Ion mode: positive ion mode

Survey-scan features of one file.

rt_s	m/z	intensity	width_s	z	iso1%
721	446.331	1.9e1	5	-	-
721	112.961	8.1e0	6	-	-
722	113.965	4.7e1	13	-	-
722	349.304	2.2e1	3	-	-
722	499.412	1.1e1	5	-	-
722	445.319	5.0e1	9	-	-
722	186.965	3.4e1	4	-	-
722	542.431	1.3e1	6	-	-
722	617.465	1.2e1	3	-	-
722	533.376	1.2e1	12	-	-
722	151.100	8.1e0	4	-	-
722	621.418	7.1e0	3	-	-
723	366.333	5.2e1	13	-	-
723	184.988	3.5e1	8	-	-
723	468.392	3.1e1	3	-	-
723	100.963	1.3e1	5	-	-
724	111.524	3.8e1	7	-	-
724	142.991	1.5e1	4	-	-
724	396.334	4.7e1	7	-	-
724	100.014	1.9e1	8	-	-
724	397.347	1.4e1	5	-	-
725	528.413	3.6e1	4	1	25
725	371.282	2.2e1	5	-	-
725	454.369	4.7e1	7	-	-
725	101.011	9.1e0	4	-	-
726	512.425	1.9e1	6	-	-
726	352.311	1.8e1	6	-	-
726	393.326	1.6e1	4	-	-
726	139.024	8.7e0	6	-	-
727	396.338	4.5e1	6	-	-
727	397.347	1.4e1	5	-	-
727	467.357	1.3e1	4	-	-
728	128.957	2.2e1	5	-	-
728	579.302	1.6e1	12	-	-
728	110.521	7.1e0	2	-	-
728	410.351	3.6e1	3	-	-
728	415.305	2.8e1	6	-	-
728	112.965	9.1e0	6	-	-
728	278.188	7.1e0	5	-	-
728	139.029	7.1e0	4	-	-
729	112.519	2.7e1	28	1	15
729	349.297	2.6e1	5	-	-
729	165.987	1.9e1	6	-	-
730	156.996	1.5e1	5	-	-
730	130.966	1.5e1	10	-	-
730	101.070	1.3e1	7	-	-
730	146.980	8.1e0	5	-	-
731	145.952	2.4e1	7	-	-
731	139.990	6.2e1	40	-	-
732	371.282	2.7e1	7	-	-
733	186.962	2.9e1	3	-	-
733	158.008	9.1e0	6	-	-
733	158.966	5.1e1	18	-	-
733	243.886	1.5e1	6	-	-
733	433.236	8.1e0	4	-	-
734	101.509	1.3e1	6	-	-
734	117.961	1.3e1	7	-	-
734	262.142	7.1e0	6	-	-
734	184.985	4.6e1	10	-	-
734	114.016	1.0e1	7	-	-
735	143.966	4.5e1	7	-	-
735	130.971	2.0e1	9	-	-
735	393.322	1.0e1	6	-	-
736	394.356	1.4e1	6	-	-
736	412.218	9.1e0	3	-	-
736	159.972	1.2e1	5	-	-
737	140.998	2.9e1	11	-	-
737	241.888	2.5e1	8	-	-
737	401.293	7.7e0	5	-	-
738	144.986	1.4e1	7	-	-
738	101.012	1.1e1	6	-	-
738	142.994	1.0e1	4	-	-
738	110.525	8.1e0	3	-	-
739	335.264	2.1e1	3	-	-
739	523.367	1.9e1	4	-	-
739	171.987	7.9e0	6	-	-
739	102.509	7.1e0	5	-	-
739	186.969	3.1e1	4	-	-
739	433.242	8.1e0	5	-	-
740	284.907	7.1e0	4	-	-
740	125.969	1.0e1	8	-	-
740	185.988	9.1e0	5	-	-
741	165.992	1.5e1	2	-	-
742	138.976	1.4e1	5	-	-
742	169.981	8.5e0	5	-	-
742	184.989	3.9e1	9	-	-
742	243.892	2.4e1	7	-	-
742	371.283	1.2e1	4	-	-
742	102.095	7.9e0	14	-	-
743	241.891	2.4e1	6	-	-
743	100.011	1.3e1	11	-	-
743	137.967	1.2e1	6	-	-
743	101.511	1.2e1	7	-	-
743	380.350	1.2e1	4	-	-
743	110.520	8.8e0	11	-	-
743	416.326	7.0e0	5	-	-
744	115.965	3.0e1	5	-	-
744	394.340	8.5e0	3	-	-
744	600.454	7.1e0	5	-	-
744	112.960	1.1e1	4	-	-
745	101.069	9.1e0	4	-	-
745	109.517	7.1e0	7	-	-
745	241.886	2.2e1	6	-	-
745	114.014	7.1e0	7	-	-
746	115.968	3.4e1	11	-	-
746	556.438	1.1e1	4	-	-
747	140.998	2.9e1	9	-	-
747	113.016	2.5e1	45	-	-
747	243.887	2.3e1	6	-	-
747	156.994	8.1e0	4	-	-
747	169.982	7.1e0	8	-	-
748	101.009	8.1e0	7	-	-
748	495.389	7.1e0	4	-	-
749	155.978	7.1e0	6	-	-
749	523.357	1.8e1	9	-	-
750	213.892	7.1e0	5	-	-
750	401.300	8.1e0	5	-	-
750	163.993	7.1e0	4	-	-
751	142.992	1.4e1	4	-	-
751	178.985	8.1e0	4	-	-
751	274.881	7.1e0	5	-	-
752	140.957	1.2e1	4	-	-
752	223.990	1.7e1	18	-	-
752	138.973	1.0e1	7	-	-
753	124.959	9.1e0	4	-	-
753	101.507	8.1e0	3	-	-
753	102.095	8.1e0	3	-	-
753	113.017	3.1e1	10	-	-
753	523.368	2.1e1	5	-	-
754	149.028	2.1e1	7	-	-
754	130.968	1.9e1	13	-	-
754	143.962	4.2e1	30	-	-
754	101.070	1.4e1	9	-	-
754	380.336	8.1e0	7	-	-
755	151.982	7.1e0	3	-	-
755	124.966	7.1e0	4	-	-
756	258.894	1.0e1	5	-	-
756	184.987	4.8e1	18	-	-
756	243.893	2.2e1	8	-	-
756	245.889	1.1e1	3	-	-
756	157.999	1.0e1	8	-	-
757	117.961	1.4e1	6	-	-
758	182.972	3.4e1	9	-	-
758	282.918	8.1e0	7	-	-
759	142.990	1.6e1	6	-	-
759	101.508	9.3e0	5	-	-
759	128.956	1.7e1	4	-	-
760	158.003	1.2e1	6	-	-
760	363.314	9.1e0	3	-	-
760	241.893	2.7e1	3	-	-
760	223.990	1.7e1	18	-	-
761	101.012	9.1e0	8	-	-
761	101.073	1.8e1	11	-	-
762	429.323	2.6e1	5	-	-
762	165.988	2.2e1	12	-	-
763	113.965	3.5e1	12	-	-
763	245.890	1.8e1	7	-	-
763	100.012	1.6e1	22	-	-
763	125.970	1.2e1	4	-	-
763	130.966	1.9e1	5	-	-
764	143.961	4.9e1	8	-	-
764	158.965	4.3e1	30	-	-
764	163.999	7.1e0	6	-	-
764	215.887	1.0e1	3	-	-
764	114.017	8.1e0	4	-	-
765	452.394	1.9e1	4	-	-
765	517.380	8.1e0	3	-	-
765	141.962	5.3e1	4	-	-
765	112.517	2.9e1	8	-	-
765	154.970	1.9e1	4	-	-
765	137.970	1.4e1	3	-	-
766	424.370	1.6e1	5	-	-
766	117.961	1.8e1	10	-	-
767	143.965	4.5e1	7	-	-
767	468.396	1.9e1	11	-	-
768	128.955	1.8e1	4	-	-
768	117.965	1.6e1	6	-	-
768	158.005	8.5e0	4	-	-
769	155.002	1.1e1	4	-	-
770	556.446	7.1e0	5	-	-
770	182.974	3.6e1	3	-	-
771	110.522	9.1e0	5	-	-
771	101.074	1.9e1	8	-	-
772	140.996	3.2e1	4	-	-
772	101.507	1.2e1	11	-	-
772	125.967	1.0e1	7	-	-
772	243.889	2.3e1	8	-	-
772	284.924	9.4e0	4	-	-
773	430.317	8.1e0	6	-	-
773	141.969	6.1e1	7	-	-
773	182.968	3.3e1	4	-	-
773	385.293	2.4e1	5	-	-
773	408.363	2.1e1	7	-	-
773	313.913	1.0e1	3	-	-
773	169.980	7.1e0	4	-	-
774	100.016	1.4e1	3	-	-
774	115.967	3.6e1	20	-	-
774	124.964	9.1e0	3	-	-
776	509.290	2.4e1	9	-	-
776	243.893	2.3e1	4	-	-
